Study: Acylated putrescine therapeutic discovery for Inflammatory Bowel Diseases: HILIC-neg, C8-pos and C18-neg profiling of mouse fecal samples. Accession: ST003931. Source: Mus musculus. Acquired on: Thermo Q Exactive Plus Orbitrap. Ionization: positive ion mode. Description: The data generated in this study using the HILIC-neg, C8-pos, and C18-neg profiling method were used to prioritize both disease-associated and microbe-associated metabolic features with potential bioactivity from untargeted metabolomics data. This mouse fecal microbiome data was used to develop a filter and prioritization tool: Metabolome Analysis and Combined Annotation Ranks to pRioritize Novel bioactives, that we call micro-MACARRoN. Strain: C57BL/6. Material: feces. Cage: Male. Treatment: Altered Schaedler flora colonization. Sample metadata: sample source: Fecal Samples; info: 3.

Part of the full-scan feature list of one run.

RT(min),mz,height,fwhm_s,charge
11.82,895.714,2.0e6,5,1
11.88,829.724,6.6e6,3,1
11.88,692.633,6.2e6,4,1
11.88,697.588,2.5e6,4,1
11.88,395.367,2.0e6,4,1
11.88,824.769,2.6e7,4,1
11.88,838.785,2.6e6,4,1
11.92,900.801,3.4e7,4,1
11.92,914.816,2.8e6,4,1
11.93,905.756,1.0e7,4,1
11.93,706.649,4.0e6,4,1
11.94,409.382,3.8e6,4,1
11.94,711.604,1.9e6,4,1
11.98,850.785,2.5e7,4,1
11.98,855.740,8.2e6,4,1
11.98,680.633,7.0e6,4,1
11.98,383.367,4.0e6,4,1
11.98,864.800,2.3e6,4,1
11.99,685.589,3.0e6,4,1
12.00,926.816,2.1e6,4,1
12.06,890.816,1.9e6,4,1
12.07,876.801,2.0e7,4,1
12.07,881.756,8.2e6,4,1
12.09,369.351,1.7e6,5,1
12.13,720.665,3.0e6,4,1
12.13,725.620,1.8e6,4,1
12.14,423.398,2.7e6,4,1
12.16,907.772,4.9e6,5,1
12.16,694.649,1.9e7,5,1
12.16,902.817,1.4e7,4,1
12.16,397.382,1.1e7,5,1
12.16,699.604,8.5e6,5,1
12.16,708.664,3.0e6,6,1
12.19,682.649,1.9e6,4,1
12.21,852.800,4.3e6,4,1
12.23,857.756,1.6e6,5,1
12.24,928.831,1.9e6,4,1
12.31,878.816,3.7e6,4,1
12.32,883.771,1.7e6,4,-
12.37,702.623,1.7e6,5,-
12.37,696.664,3.6e6,4,1
12.39,701.620,3.3e6,5,-
12.41,904.832,2.7e6,4,1
12.48,397.382,3.3e6,5,1
13.19,360.323,2.9e6,122,-
13.26,910.836,1.6e6,5,1
13.49,242.211,5.4e6,223,-
13.50,288.289,3.7e6,343,-
13.50,369.383,1.8e6,301,-
13.50,282.905,1.5e6,127,-
14.14,256.263,2.6e6,470,-
